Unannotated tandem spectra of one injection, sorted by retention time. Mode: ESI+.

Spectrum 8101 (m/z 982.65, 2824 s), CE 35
333.40(53)
335.28(199)
337.38(60)
503.48(44)
521.55(87)
539.44(43)
595.49(284)
596.60(61)
613.49(1000)
614.55(250)

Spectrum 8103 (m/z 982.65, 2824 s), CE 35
335.41(185)
337.36(48)
503.51(45)
521.52(90)
539.63(49)
595.53(255)
613.50(1000)
614.56(53)

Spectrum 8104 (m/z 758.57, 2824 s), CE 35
333.43(92)
335.30(71)
341.28(82)
351.31(103)
353.42(62)
359.56(51)
369.31(113)
387.30(50)
405.42(45)
425.14(41)
443.46(149)
459.54(44)
461.35(265)
462.31(46)
479.39(137)
480.51(45)
496.49(113)
502.35(81)
599.75(209)
600.59(1000)
601.65(283)
615.83(43)
665.46(58)
703.54(130)
704.59(47)
721.54(249)
722.62(201)
739.36(499)
740.45(392)

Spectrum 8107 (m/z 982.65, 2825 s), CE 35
335.35(180)
337.40(64)
503.51(49)
521.57(83)
595.48(245)
596.59(62)
613.51(1000)
614.59(294)

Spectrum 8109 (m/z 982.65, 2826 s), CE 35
335.32(195)
337.43(47)
503.45(52)
521.63(70)
539.49(44)
595.53(249)
613.49(1000)
614.58(40)

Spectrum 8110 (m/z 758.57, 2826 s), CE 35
275.26(57)
305.17(40)
335.30(54)
341.40(55)
351.43(161)
353.52(41)
369.34(150)
387.36(102)
405.43(93)
443.47(152)
461.35(266)
462.31(55)
478.76(122)
479.38(117)
480.49(44)
595.54(45)
599.94(278)
600.62(1000)
601.65(181)
679.47(43)
697.14(42)
703.43(55)
704.42(87)
709.91(65)
712.55(48)
721.57(212)
722.59(123)
739.50(619)
740.57(156)

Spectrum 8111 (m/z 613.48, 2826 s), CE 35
335.34(44)
338.44(68)
476.47(63)
489.47(50)
490.56(71)
503.57(58)
504.53(173)
516.48(42)
521.64(187)
522.64(444)
530.44(61)
539.48(93)
540.57(284)
544.59(46)
558.57(64)
560.65(41)
578.68(83)
595.67(285)
596.69(1000)

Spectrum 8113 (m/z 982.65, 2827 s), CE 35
335.33(196)
337.38(65)
503.50(43)
521.52(74)
539.54(58)
595.52(250)
596.60(63)
613.53(1000)
614.60(249)

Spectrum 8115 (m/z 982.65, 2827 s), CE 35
333.41(40)
335.35(186)
337.23(61)
503.45(47)
521.58(79)
539.58(41)
595.50(247)
613.55(1000)
614.53(51)

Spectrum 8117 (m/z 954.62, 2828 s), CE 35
433.61(578)
645.54(790)
676.38(506)
698.12(708)
894.78(447)
909.65(478)
926.71(1000)

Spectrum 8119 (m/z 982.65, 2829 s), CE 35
333.40(42)
335.32(210)
337.35(75)
503.54(42)
521.51(94)
595.52(238)
596.58(49)
613.53(1000)
614.59(225)

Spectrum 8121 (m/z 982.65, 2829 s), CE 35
335.30(183)
337.40(53)
503.43(43)
521.59(68)
539.57(40)
595.51(218)
613.53(1000)

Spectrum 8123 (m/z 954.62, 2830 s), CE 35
843.89(107)
875.18(177)
895.55(383)
898.13(387)
909.71(941)
923.86(304)
927.10(1000)
936.50(449)
937.60(761)

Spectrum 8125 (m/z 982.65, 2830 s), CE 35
335.34(203)
337.33(60)
503.51(43)
521.54(63)
539.54(47)
595.54(238)
596.66(65)
613.53(1000)
614.53(232)

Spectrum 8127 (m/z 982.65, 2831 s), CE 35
335.28(162)
337.37(59)
521.58(63)
595.46(249)
613.55(1000)
614.53(54)

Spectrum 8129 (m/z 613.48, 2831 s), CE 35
227.30(42)
335.38(55)
337.34(74)
338.39(44)
489.49(73)
490.46(75)
503.59(110)
504.55(146)
518.50(49)
521.55(276)
522.65(352)
530.53(57)
539.63(176)
540.58(211)
544.61(42)
558.63(77)
577.67(53)
578.64(63)
595.53(541)
596.59(1000)

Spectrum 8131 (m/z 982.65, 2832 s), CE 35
333.31(54)
335.33(191)
337.35(68)
503.47(57)
521.55(87)
595.53(240)
596.60(75)
613.52(1000)
614.61(223)

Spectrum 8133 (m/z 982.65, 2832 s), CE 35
333.28(44)
335.46(173)
337.31(71)
503.46(55)
521.50(91)
539.63(44)
595.52(258)
613.57(1000)
614.56(45)

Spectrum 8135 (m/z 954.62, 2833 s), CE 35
506.53(1000)
575.35(976)
909.65(384)
912.57(713)
936.69(245)

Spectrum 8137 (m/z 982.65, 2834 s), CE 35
335.32(218)
337.32(86)
503.50(43)
521.43(102)
539.56(53)
595.50(278)
596.56(79)
613.55(1000)
614.56(236)

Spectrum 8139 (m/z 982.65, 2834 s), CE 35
335.26(198)
337.40(60)
503.54(53)
521.62(81)
539.53(41)
595.51(259)
613.53(1000)
614.47(47)

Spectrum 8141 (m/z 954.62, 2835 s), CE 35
673.73(125)
677.59(424)
909.72(291)
936.28(1000)

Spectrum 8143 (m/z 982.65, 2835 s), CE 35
335.38(168)
337.36(58)
503.46(51)
521.56(89)
595.58(232)
596.61(59)
613.55(1000)
614.57(191)

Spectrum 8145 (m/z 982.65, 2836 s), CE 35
335.31(154)
337.48(51)
503.52(51)
521.53(87)
539.60(46)
595.52(229)
613.49(1000)
614.52(72)

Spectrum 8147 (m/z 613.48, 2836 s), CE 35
317.44(43)
333.39(41)
334.47(40)
335.42(43)
337.35(52)
338.41(42)
490.48(62)
503.47(114)
504.46(173)
516.61(46)
521.48(189)
522.52(485)
530.46(56)
539.51(163)
540.55(249)
544.65(46)
557.52(41)
558.45(86)
577.57(55)
578.61(88)
595.56(414)
596.56(1000)

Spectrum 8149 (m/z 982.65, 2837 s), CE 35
333.41(44)
335.33(195)
337.32(78)
503.47(44)
521.53(84)
595.49(265)
596.59(67)
613.53(1000)
614.54(259)

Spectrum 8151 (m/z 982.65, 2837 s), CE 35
333.36(44)
335.41(175)
337.38(59)
503.62(52)
521.50(86)
595.59(236)
613.55(1000)

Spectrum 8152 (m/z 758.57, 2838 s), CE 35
251.33(58)
261.29(50)
315.42(46)
323.17(62)
329.34(48)
333.37(45)
335.25(120)
337.47(45)
351.42(148)
369.42(169)
375.46(47)
387.39(97)
393.49(45)
405.26(155)
419.44(59)
443.40(243)
444.56(61)
461.28(499)
462.39(110)
478.70(110)
479.47(218)
496.34(60)
502.41(81)
599.85(281)
600.59(1000)
601.71(228)
609.57(42)
647.62(61)
659.71(52)
679.47(44)
703.66(192)
704.79(78)
721.52(345)
722.60(152)
739.52(863)
740.60(280)

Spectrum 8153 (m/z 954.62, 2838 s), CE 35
335.38(325)
351.43(449)
581.10(203)
591.26(1000)
684.53(214)
743.79(326)
757.82(520)

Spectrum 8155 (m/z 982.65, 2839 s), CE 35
333.42(41)
335.28(238)
337.32(81)
503.48(43)
521.51(94)
539.53(53)
595.53(266)
596.63(73)
613.53(1000)
614.57(221)

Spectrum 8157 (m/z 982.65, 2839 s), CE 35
335.40(173)
337.50(53)
503.41(53)
521.53(87)
539.50(42)
595.53(259)
613.54(1000)

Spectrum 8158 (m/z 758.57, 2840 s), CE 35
243.26(45)
315.43(57)
333.41(47)
335.16(102)
336.18(51)
337.84(45)
341.30(56)
351.35(67)
369.39(43)
387.30(106)
405.40(89)
425.31(79)
443.34(162)
461.37(421)
462.38(64)
479.29(129)
480.30(69)
496.51(70)
502.37(78)
593.73(48)
595.45(45)
599.74(232)
600.54(1000)
601.53(252)
679.55(85)
680.58(57)
685.83(64)
697.34(53)
699.65(55)
703.69(86)
704.66(97)
712.06(75)
721.48(336)
722.56(164)
739.42(489)
740.47(363)

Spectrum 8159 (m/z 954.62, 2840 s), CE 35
480.12(184)
615.42(57)
670.48(219)
671.45(47)
808.91(1000)

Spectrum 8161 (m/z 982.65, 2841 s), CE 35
333.43(42)
335.32(194)
337.42(59)
503.48(56)
521.52(74)
595.57(231)
596.54(58)
613.57(1000)
614.55(224)

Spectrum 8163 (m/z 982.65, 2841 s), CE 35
335.35(170)
337.44(59)
503.66(45)
521.58(80)
595.51(244)
613.51(1000)
614.49(56)

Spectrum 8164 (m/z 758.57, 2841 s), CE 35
315.58(51)
323.32(48)
325.35(47)
329.32(43)
335.33(49)
337.39(59)
351.39(64)
363.40(51)
369.41(114)
405.17(56)
425.32(52)
443.28(96)
461.34(261)
462.36(69)
478.84(49)
479.49(108)
496.23(59)
502.56(73)
595.16(58)
599.36(156)
600.49(1000)
601.45(195)
647.57(55)
648.76(42)
679.69(63)
685.73(53)
703.60(77)
704.64(50)
721.52(340)
722.69(87)
739.58(484)
740.61(275)

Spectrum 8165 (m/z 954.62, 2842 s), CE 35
458.47(417)
572.48(215)
590.54(128)
629.22(1000)
673.83(287)
698.09(281)
742.64(823)
809.54(767)
861.56(361)
909.78(239)
922.51(567)
936.68(322)

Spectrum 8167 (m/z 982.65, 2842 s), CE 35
335.33(208)
337.30(53)
503.59(61)
521.58(92)
539.52(51)
595.55(270)
596.56(63)
613.52(1000)
614.61(255)

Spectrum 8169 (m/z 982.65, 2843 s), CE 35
333.32(42)
335.33(173)
337.49(52)
503.51(53)
521.57(73)
539.55(45)
595.52(255)
613.54(1000)
614.53(52)

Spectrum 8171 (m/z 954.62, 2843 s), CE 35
343.06(450)
437.42(1000)
470.21(352)
516.03(96)
556.35(785)
605.62(292)
626.43(617)
628.46(202)
660.49(668)
736.46(747)
782.43(263)
867.66(131)
922.48(399)

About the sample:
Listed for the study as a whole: Medicago truncatula, blank sample
Instrument: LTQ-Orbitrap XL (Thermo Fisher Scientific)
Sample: organism: Medicago truncatula; treatment: Unlabeled; tissue: shoot
Study: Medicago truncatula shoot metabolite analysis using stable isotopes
